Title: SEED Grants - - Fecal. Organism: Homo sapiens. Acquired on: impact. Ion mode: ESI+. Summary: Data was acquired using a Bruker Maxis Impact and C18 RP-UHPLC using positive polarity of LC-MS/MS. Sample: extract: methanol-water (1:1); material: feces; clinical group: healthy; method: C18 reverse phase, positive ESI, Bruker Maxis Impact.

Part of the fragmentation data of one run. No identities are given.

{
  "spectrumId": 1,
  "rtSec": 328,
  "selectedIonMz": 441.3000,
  "peak_list": [[441.300,100],[423.290,20],[424.293,7],[114.064,3],[379.299,2],[438.331,2],[377.285,2],[439.259,2],[439.222,2],[439.329,1],[156.073,1],[405.281,1],[107.083,1],[151.072,1],[425.295,1],[135.113,1],[133.096,1],[95.083,1],[125.092,1],[121.097,1],[406.275,1],[147.113,1],[163.108,1],[420.318,1],[81.068,1]]
}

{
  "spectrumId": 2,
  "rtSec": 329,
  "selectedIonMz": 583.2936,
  "peak_list": [[583.294,100],[395.194,15],[581.312,10],[581.287,10],[580.344,8],[409.208,7],[227.124,6],[423.186,5],[162.109,4],[396.196,4],[125.093,4],[437.203,3],[211.089,3],[267.149,3],[373.215,3],[153.089,3],[133.084,3],[245.132,3],[213.107,3],[197.075,2],[171.097,2],[189.107,2],[387.226,2],[163.109,2],[155.103,2],[564.367,2],[564.396,2],[563.337,2]]
}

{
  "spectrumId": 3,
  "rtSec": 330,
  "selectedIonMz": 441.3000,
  "peak_list": [[441.301,100],[423.291,16],[438.328,11],[439.350,8],[114.063,5],[424.295,5],[439.255,5],[147.114,4],[125.094,3],[149.092,3],[121.098,3],[123.079,2],[109.098,2],[165.089,2],[159.114,2],[119.084,2],[426.291,2],[380.303,2],[105.068,2],[420.314,2],[161.092,2],[109.063,2],[151.073,2],[139.071,2],[95.084,2],[137.093,2],[167.102,2],[211.165,2]]
}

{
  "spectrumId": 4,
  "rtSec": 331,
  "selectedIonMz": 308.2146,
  "peak_list": [[134.093,100],[186.124,15],[151.109,14],[107.081,13],[290.206,12],[109.099,10],[291.188,10],[133.097,9],[127.109,9],[123.077,9],[272.194,8],[191.139,8],[121.099,8],[135.096,7],[209.149,7],[125.093,6],[97.063,6],[105.068,6],[147.115,6],[119.081,6],[108.079,5],[165.124,5],[146.093,5],[117.067,5],[306.241,5],[178.118,5],[132.078,4],[99.079,4]]
}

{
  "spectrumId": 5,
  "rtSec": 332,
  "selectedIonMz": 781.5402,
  "peak_list": [[355.254,100],[373.264,91],[391.275,32],[356.258,27],[374.268,27],[337.244,27],[392.278,9],[357.267,9],[338.247,7],[375.272,4]]
}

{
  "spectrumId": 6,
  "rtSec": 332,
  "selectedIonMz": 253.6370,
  "peak_list": [[224.120,100],[215.115,48],[196.109,30],[166.120,27],[105.031,25],[251.240,25],[187.102,24],[178.099,24],[206.108,22],[133.098,18],[159.114,17],[93.069,14],[121.098,13],[119.083,13],[97.062,13],[145.095,12],[210.124,12],[195.099,12],[147.112,11],[233.125,11],[81.069,10],[173.128,10],[161.130,10],[194.182,10],[110.083,9],[105.067,9],[107.076,9],[135.115,8]]
}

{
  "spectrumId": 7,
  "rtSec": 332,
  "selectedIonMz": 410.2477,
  "peak_list": [[355.254,100],[337.244,53],[356.259,25],[373.264,25],[338.247,12],[319.233,12],[159.113,11],[147.113,11],[199.144,9],[145.097,9],[161.129,8],[238.185,8],[173.128,8],[95.084,8],[109.099,7],[213.160,7],[133.098,7],[247.162,7],[374.270,7],[107.082,6],[227.174,6],[363.290,6],[241.153,6],[259.162,5],[105.067,5],[245.183,5],[165.123,5],[185.128,5]]
}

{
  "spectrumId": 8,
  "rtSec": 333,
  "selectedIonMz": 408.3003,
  "peak_list": [[355.254,100],[337.245,49],[356.258,26],[373.266,24],[319.235,11],[159.113,11],[406.294,10],[338.247,10],[199.144,10],[147.114,9],[173.128,8],[161.129,7],[238.187,7],[374.263,7],[95.084,7],[363.294,7],[107.083,7],[133.098,7],[227.174,7],[213.158,6],[109.098,6],[227.138,6],[135.113,6],[388.311,6],[145.097,5],[357.262,5],[119.083,5],[151.108,5]]
}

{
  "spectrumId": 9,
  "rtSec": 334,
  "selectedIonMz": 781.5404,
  "peak_list": [[355.254,100],[373.265,96],[391.274,33],[357.269,30],[356.258,27],[337.244,26],[374.268,25],[392.279,9],[309.250,8],[338.247,7],[358.273,6],[375.273,5],[339.257,4]]
}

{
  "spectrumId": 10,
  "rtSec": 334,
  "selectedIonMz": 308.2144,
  "peak_list": [[134.093,100],[186.124,12],[135.097,12],[290.204,10],[127.110,8],[145.098,7],[272.197,7],[146.095,7],[151.108,6],[107.083,6],[109.099,5],[108.078,5],[192.133,5],[121.098,4],[209.147,4]]
}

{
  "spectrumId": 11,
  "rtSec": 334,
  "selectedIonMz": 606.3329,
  "peak_list": [[227.122,100],[401.207,59],[383.197,48],[213.107,40],[189.107,35],[415.222,31],[571.296,28],[397.212,27],[125.093,23],[553.286,20],[171.097,19],[402.210,15],[157.082,14],[228.125,13],[384.200,12],[175.092,12],[245.132,10],[423.187,10],[416.224,9],[365.187,9],[572.299,9],[535.275,9],[153.087,8],[603.371,8],[398.216,8],[554.287,7],[604.396,7],[111.077,6]]
}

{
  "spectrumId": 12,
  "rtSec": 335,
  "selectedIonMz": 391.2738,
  "peak_list": [[309.250,100],[355.254,57],[145.097,56],[337.244,25],[310.253,24],[199.143,23],[149.129,22],[215.174,20],[201.159,18],[147.113,17],[213.158,16],[159.113,13],[356.257,13],[161.128,12],[227.174,11],[133.098,11],[319.234,10],[245.147,9],[107.083,9],[121.098,8],[373.264,8],[119.083,8],[187.143,7],[109.098,7],[185.128,7],[146.101,7],[173.128,7],[227.137,7]]
}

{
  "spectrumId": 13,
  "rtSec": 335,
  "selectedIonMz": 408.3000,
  "peak_list": [[309.250,100],[355.254,79],[145.098,28],[337.244,27],[373.264,25],[310.254,25],[356.257,21],[215.174,15],[149.129,13],[199.143,11],[201.158,10],[213.158,9],[245.148,8],[147.113,7],[319.233,7],[374.267,7],[338.247,7],[159.113,6],[327.259,6],[227.174,6],[161.128,5],[133.098,5],[107.083,5],[227.136,4],[259.163,4],[109.099,4],[121.097,4]]
}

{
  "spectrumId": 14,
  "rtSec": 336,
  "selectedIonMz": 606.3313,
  "peak_list": [[401.242,100],[227.122,57],[410.248,56],[392.238,54],[401.745,53],[401.210,42],[355.254,41],[309.250,29],[383.197,27],[392.740,26],[410.750,25],[213.106,25],[447.229,22],[373.265,20],[189.108,18],[415.222,17],[397.210,16],[402.246,16],[125.093,14],[411.251,13],[603.364,13],[571.298,13],[553.288,11],[171.097,11],[402.212,11],[604.393,10],[245.132,10],[337.244,10]]
}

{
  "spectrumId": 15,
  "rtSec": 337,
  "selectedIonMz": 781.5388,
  "peak_list": [[373.264,100],[355.254,82],[309.250,46],[391.274,45],[374.267,28],[356.257,21],[337.244,19],[392.277,13],[310.253,11],[338.247,5]]
}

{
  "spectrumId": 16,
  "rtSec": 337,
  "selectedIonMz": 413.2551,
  "peak_list": [[413.255,100],[401.744,3],[355.256,3],[311.256,2],[357.262,2],[392.739,2],[309.250,2],[147.113,2],[411.240,2],[392.239,1],[411.213,1],[401.242,1],[133.097,1],[356.258,1],[209.114,1],[215.173,1],[145.097,1],[105.068,1],[337.242,1],[135.111,1],[199.142,1],[339.249,1],[173.128,1],[213.158,1],[119.082,1],[161.130,1],[107.084,1],[310.257,1]]
}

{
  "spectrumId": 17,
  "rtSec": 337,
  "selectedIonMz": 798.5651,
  "peak_list": [[391.274,100],[373.264,80],[413.255,51],[355.253,34],[392.277,29],[374.267,22],[309.249,13],[356.257,9],[337.243,6],[605.380,5],[414.259,5],[393.279,4],[605.881,4]]
}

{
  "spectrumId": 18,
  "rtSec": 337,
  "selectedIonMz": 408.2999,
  "peak_list": [[309.250,100],[355.254,73],[145.097,31],[337.243,27],[310.253,26],[356.258,22],[373.263,21],[215.174,17],[149.128,14],[147.113,12],[199.142,11],[201.158,11],[213.158,10],[338.247,8],[245.148,8],[161.128,7],[159.113,7],[319.234,7],[374.268,7],[227.174,7],[327.259,6],[107.083,6],[133.097,6],[187.144,5],[227.138,5],[325.244,5],[121.098,5],[259.162,5]]
}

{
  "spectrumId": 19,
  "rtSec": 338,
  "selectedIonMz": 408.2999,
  "peak_list": [[309.250,100],[355.254,74],[145.098,44],[325.245,36],[337.244,26],[310.253,26],[373.264,25],[147.113,24],[371.249,22],[356.257,22],[199.143,18],[215.174,18],[213.158,17],[149.129,16],[201.159,13],[353.240,12],[245.147,11],[159.112,11],[161.129,10],[133.098,9],[319.234,8],[227.172,8],[121.098,8],[338.247,7],[327.260,7],[307.234,7],[119.083,6],[107.083,6]]
}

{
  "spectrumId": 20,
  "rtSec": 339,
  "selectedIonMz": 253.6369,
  "peak_list": [[223.111,100],[232.116,56],[233.063,49],[204.104,32],[214.105,23],[121.098,22],[161.127,19],[107.084,17],[159.112,17],[147.112,17],[215.054,16],[105.068,16],[201.117,15],[149.130,15],[173.129,15],[105.030,15],[205.103,14],[247.080,13],[213.110,13],[131.079,12],[213.159,12],[229.070,12],[135.113,11],[173.089,11],[79.053,11],[123.077,10],[171.112,10],[145.091,10]]
}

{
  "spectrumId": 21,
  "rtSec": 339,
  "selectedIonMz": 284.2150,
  "peak_list": [[168.134,100],[140.104,74],[114.125,50],[186.144,25],[266.204,15],[284.216,14],[169.138,13],[107.083,6],[109.098,5],[141.108,5],[125.093,5],[97.099,5]]
}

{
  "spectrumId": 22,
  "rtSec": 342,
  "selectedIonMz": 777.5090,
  "peak_list": [[371.248,100],[372.252,30],[325.245,29],[389.258,29],[353.238,21],[390.262,8],[326.247,8],[389.162,7],[373.260,6],[355.251,6],[354.241,6],[335.227,5],[437.182,5]]
}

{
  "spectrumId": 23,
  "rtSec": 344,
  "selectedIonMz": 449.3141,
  "peak_list": [[395.283,100],[413.296,55],[396.286,37],[411.277,34],[133.061,33],[253.189,32],[447.262,30],[213.158,24],[145.098,22],[159.113,22],[446.318,21],[414.301,21],[157.097,19],[107.083,18],[151.058,18],[447.304,16],[147.113,16],[119.083,15],[233.149,15],[341.236,14],[97.099,14],[109.098,13],[197.128,13],[269.184,13],[239.175,13],[432.333,12],[430.319,12],[125.093,12]]
}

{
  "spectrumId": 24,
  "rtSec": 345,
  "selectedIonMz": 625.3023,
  "peak_list": [[625.302,100],[622.011,93],[437.203,28],[623.015,25],[539.991,11],[211.089,9],[438.207,7],[227.122,6],[477.975,5],[558.001,4]]
}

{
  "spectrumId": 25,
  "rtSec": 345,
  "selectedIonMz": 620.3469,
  "peak_list": [[227.122,100],[415.222,78],[397.212,71],[189.107,37],[539.991,29],[125.093,27],[585.312,24],[171.097,24],[416.225,21],[398.216,19],[567.301,17],[437.203,15],[228.125,15],[558.002,11],[477.976,11],[245.132,10],[153.087,9],[379.202,8],[586.315,7],[549.292,7],[568.304,6],[97.099,6],[475.981,6],[415.963,5],[455.975,5],[190.111,5],[393.960,5]]
}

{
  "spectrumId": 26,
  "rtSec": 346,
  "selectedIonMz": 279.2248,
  "peak_list": [[93.068,100],[107.083,75],[95.083,71],[135.113,56],[81.068,47],[119.081,42],[131.084,33],[91.052,33],[279.227,32],[79.052,31],[105.067,31],[147.114,31],[133.098,30],[109.098,29],[121.099,27],[123.087,26],[250.235,25],[135.077,23],[223.212,23],[152.128,22],[123.114,21],[109.063,20],[145.097,20],[137.091,20],[277.256,19],[151.109,19],[163.107,18],[166.139,18]]
}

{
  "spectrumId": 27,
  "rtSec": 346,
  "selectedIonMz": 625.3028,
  "peak_list": [[622.011,100],[625.303,32],[623.015,25],[539.991,11],[437.203,9],[477.976,5]]
}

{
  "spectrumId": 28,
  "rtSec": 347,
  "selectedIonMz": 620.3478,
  "peak_list": [[227.122,100],[539.991,84],[415.222,76],[397.212,66],[189.108,38],[558.000,35],[477.976,33],[125.093,24],[585.312,22],[171.098,20],[475.980,20],[416.225,19],[393.959,17],[455.975,17],[398.215,17],[567.301,16],[437.203,14],[228.126,14],[617.349,11],[540.996,11],[245.132,11],[413.965,11],[379.200,10],[618.414,10],[415.961,10],[586.315,9],[618.358,9],[153.087,9]]
}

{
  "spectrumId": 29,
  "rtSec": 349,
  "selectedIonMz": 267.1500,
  "peak_list": [[166.119,100],[267.149,54],[167.125,30],[211.114,25],[249.139,16],[222.179,16],[265.258,13],[194.148,13],[124.108,12],[170.112,10],[95.081,10],[152.102,10],[180.133,10],[150.127,6],[194.185,6],[181.140,6],[265.138,5],[105.067,5],[98.093,5],[109.056,5],[149.092,4],[149.068,4],[127.109,4],[110.058,4]]
}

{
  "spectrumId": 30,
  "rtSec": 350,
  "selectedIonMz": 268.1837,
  "peak_list": [[268.184,100],[166.119,42],[167.125,11],[222.179,8],[211.113,5],[194.186,5],[152.104,4],[194.150,4],[180.133,3],[249.140,3],[124.108,2],[96.043,2],[154.118,2],[109.097,2]]
}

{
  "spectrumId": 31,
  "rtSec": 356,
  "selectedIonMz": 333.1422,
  "peak_list": [[149.055,100],[105.030,28],[150.059,13]]
}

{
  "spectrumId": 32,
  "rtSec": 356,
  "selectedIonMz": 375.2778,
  "peak_list": [[149.056,100],[357.268,47],[355.251,33],[337.241,31],[147.112,27],[135.113,27],[133.097,25],[159.113,24],[161.128,23],[107.082,21],[121.097,20],[149.127,19],[119.082,19],[145.097,18],[215.173,18],[105.030,18],[213.158,16],[247.162,15],[175.142,15],[201.157,14],[95.083,14],[109.098,13],[105.067,13],[173.127,12],[261.177,12],[199.142,12],[211.142,11],[195.132,10]]
}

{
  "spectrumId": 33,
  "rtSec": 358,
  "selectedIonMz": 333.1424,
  "peak_list": [[149.055,100],[105.030,30],[150.059,13]]
}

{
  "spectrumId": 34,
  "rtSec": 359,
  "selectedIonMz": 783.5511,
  "peak_list": [[355.252,100],[357.268,82],[373.262,45],[337.243,33],[356.256,26],[358.271,23],[374.266,13],[338.246,8],[339.257,6],[201.143,6]]
}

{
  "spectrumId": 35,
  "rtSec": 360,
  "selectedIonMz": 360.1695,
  "peak_list": [[149.055,100],[105.030,36],[150.059,12]]
}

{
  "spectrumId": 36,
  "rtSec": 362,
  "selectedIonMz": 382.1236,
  "peak_list": [[382.122,100],[165.085,43],[210.179,18],[109.099,17],[166.119,17],[95.082,15],[318.233,15],[133.098,14],[291.187,14],[379.324,14],[105.068,13],[107.083,13],[379.231,13],[145.098,11],[161.127,11],[81.066,11],[125.093,10],[147.113,10],[123.077,9],[119.082,8],[135.077,8],[149.130,8],[121.099,8],[187.145,8],[127.109,7],[93.069,7],[201.156,7],[166.092,7]]
}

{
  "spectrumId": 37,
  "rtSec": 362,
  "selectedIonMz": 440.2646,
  "peak_list": [[299.250,100],[128.140,30],[373.216,25],[438.382,24],[300.254,22],[268.256,12],[437.271,12],[107.083,11],[391.231,10],[135.113,10],[142.155,9],[394.261,9],[133.097,8],[93.069,8],[109.098,8],[438.272,7],[121.097,7],[105.066,7],[95.082,7],[119.082,7],[155.005,6],[161.127,6],[149.129,6],[374.292,6],[163.142,6],[97.099,6],[151.106,6],[127.109,6]]
}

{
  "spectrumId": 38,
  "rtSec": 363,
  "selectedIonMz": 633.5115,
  "peak_list": [[337.096,100],[281.240,72],[227.121,69],[299.250,44],[149.056,36],[249.103,36],[263.229,35],[631.330,31],[631.376,29],[245.219,29],[189.106,23],[630.414,23],[447.224,21],[369.218,20],[387.226,19],[125.092,19],[135.113,18],[97.098,18],[228.127,18],[338.097,16],[133.098,16],[163.109,15],[323.172,15],[319.217,15],[282.243,14],[151.109,14],[453.237,14],[319.181,13]]
}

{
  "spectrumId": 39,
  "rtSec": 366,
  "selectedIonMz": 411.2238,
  "peak_list": [[411.224,100],[84.079,10],[147.110,5],[130.083,5],[133.060,4],[409.329,3],[409.246,3],[408.354,3],[245.065,2],[109.098,2],[211.088,2],[107.082,2],[125.093,2],[95.083,2],[135.076,2],[119.082,2],[201.143,2],[121.098,2],[263.070,2],[93.068,2],[149.127,2],[81.068,1],[135.111,1],[123.077,1],[189.106,1],[228.124,1],[171.099,1],[83.083,1]]
}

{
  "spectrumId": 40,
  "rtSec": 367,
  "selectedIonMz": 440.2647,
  "peak_list": [[299.249,100],[142.155,29],[300.254,23],[268.259,18],[438.380,17],[180.986,17],[147.114,10],[438.319,10],[95.083,10],[109.098,10],[121.099,9],[162.975,9],[438.291,9],[133.097,8],[135.113,8],[167.104,7],[161.129,7],[93.067,7],[98.983,7],[152.991,6],[373.216,6],[437.268,6],[159.111,6],[131.081,6],[155.008,6],[216.055,5],[165.085,5],[151.107,5]]
}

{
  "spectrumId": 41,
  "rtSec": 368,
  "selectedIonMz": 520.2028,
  "peak_list": [[149.056,100],[105.031,11],[150.059,10],[184.069,9],[193.081,7]]
}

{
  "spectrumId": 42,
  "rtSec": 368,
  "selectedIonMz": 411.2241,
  "peak_list": [[84.079,100],[411.224,83],[130.083,56],[147.109,42],[409.330,37],[409.243,17],[109.097,13],[107.081,12],[121.098,12],[95.083,11],[209.114,11],[163.107,11],[355.208,10],[131.082,9],[127.108,9],[346.305,9],[119.084,9],[173.128,9],[137.128,9],[129.099,9],[125.058,8],[250.143,8],[159.111,8],[125.094,8],[408.354,8],[135.111,8],[371.176,8],[85.084,7]]
}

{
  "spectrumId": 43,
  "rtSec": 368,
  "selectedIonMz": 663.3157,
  "peak_list": [[663.316,100],[337.096,26],[475.217,18],[249.103,13],[661.369,13],[437.201,11],[299.251,10],[281.241,10],[227.122,9],[339.241,9],[660.440,8],[373.217,7],[660.358,6],[337.222,5],[189.106,5],[349.189,4],[171.097,4],[351.204,4],[476.220,4],[327.244,4],[647.484,3],[263.229,3],[353.089,3],[233.071,3],[133.098,3],[391.222,3],[97.098,3],[355.208,3]]
}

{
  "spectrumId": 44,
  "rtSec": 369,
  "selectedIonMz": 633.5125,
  "peak_list": [[299.250,100],[281.240,72],[263.230,35],[245.220,29],[300.253,22],[253.246,20],[155.139,19],[141.124,15],[282.244,15],[97.099,11],[279.224,10],[179.139,9],[111.113,9],[264.235,8],[95.083,8],[155.103,8],[109.099,7],[151.107,7],[147.113,7],[165.123,7],[317.261,6],[125.129,6],[246.222,6],[83.084,6],[123.114,6],[161.128,6],[193.153,6],[631.406,6]]
}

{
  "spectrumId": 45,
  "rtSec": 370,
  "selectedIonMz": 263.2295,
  "peak_list": [[81.067,100],[133.097,95],[105.068,63],[125.021,61],[93.067,61],[195.097,52],[95.081,50],[147.112,50],[79.053,49],[91.052,47],[175.144,44],[121.100,43],[95.056,40],[139.036,38],[189.158,37],[263.229,37],[161.130,33],[119.081,33],[107.083,31],[109.098,30],[229.144,27],[219.206,26],[244.160,26]]
}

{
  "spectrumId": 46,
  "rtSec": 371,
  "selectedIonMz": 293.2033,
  "peak_list": [[151.108,100],[95.046,44],[278.203,20],[149.093,12],[180.133,10],[95.083,9],[163.107,9],[250.209,9],[152.111,9],[105.067,9],[93.067,9],[293.202,8],[81.068,8],[145.097,7],[223.125,6],[133.097,6],[177.122,6],[107.048,6],[81.031,6],[159.115,6],[165.124,6],[79.053,5],[131.082,5],[107.083,5],[109.065,5],[121.062,4],[119.082,4],[135.114,4]]
}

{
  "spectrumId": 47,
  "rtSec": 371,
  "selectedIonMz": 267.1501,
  "peak_list": [[265.256,100],[267.151,96],[249.139,24],[192.146,18],[265.131,8],[93.067,7],[95.085,6],[82.052,5],[95.052,4],[137.094,4],[149.007,4],[249.100,4],[157.099,4],[197.075,4]]
}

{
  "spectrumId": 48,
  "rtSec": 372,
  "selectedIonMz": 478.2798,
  "peak_list": [[337.264,100],[306.271,50],[338.268,27],[475.289,26],[476.360,22],[476.302,18],[478.280,17],[462.309,12],[107.083,12],[147.112,12],[161.128,12],[95.083,11],[105.066,11],[307.273,10],[93.068,9],[159.113,9],[109.097,9],[119.083,8],[123.115,8],[135.077,8],[151.074,8],[458.352,7],[133.096,7],[125.057,7],[458.272,7],[153.085,7],[444.302,7],[263.232,7]]
}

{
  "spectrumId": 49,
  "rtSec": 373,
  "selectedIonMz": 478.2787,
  "peak_list": [[337.265,100],[475.287,56],[306.270,53],[475.255,49],[476.298,46],[476.350,30],[478.278,28],[107.082,26],[109.097,24],[133.098,23],[338.270,23],[95.083,21],[149.128,18],[458.343,18],[123.114,18],[462.312,17],[155.103,16],[159.114,15],[147.112,15],[165.089,14],[99.077,14],[458.315,14],[135.076,14],[125.092,13],[145.097,13],[157.095,13],[183.098,13],[137.093,12]]
}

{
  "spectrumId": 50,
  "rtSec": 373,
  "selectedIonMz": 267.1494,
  "peak_list": [[267.149,100],[265.259,51],[249.140,23],[192.145,20],[265.132,9],[133.098,7],[95.082,7],[107.083,6],[133.064,6],[109.096,6],[81.068,6],[91.053,6],[137.054,5],[163.106,5],[191.104,4]]
}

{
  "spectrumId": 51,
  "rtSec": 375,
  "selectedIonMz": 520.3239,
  "peak_list": [[184.068,100],[104.104,28],[520.323,28],[163.070,18],[517.298,13],[517.362,8],[518.367,8],[518.315,6],[124.996,6],[185.071,5],[502.316,5],[261.102,4]]
}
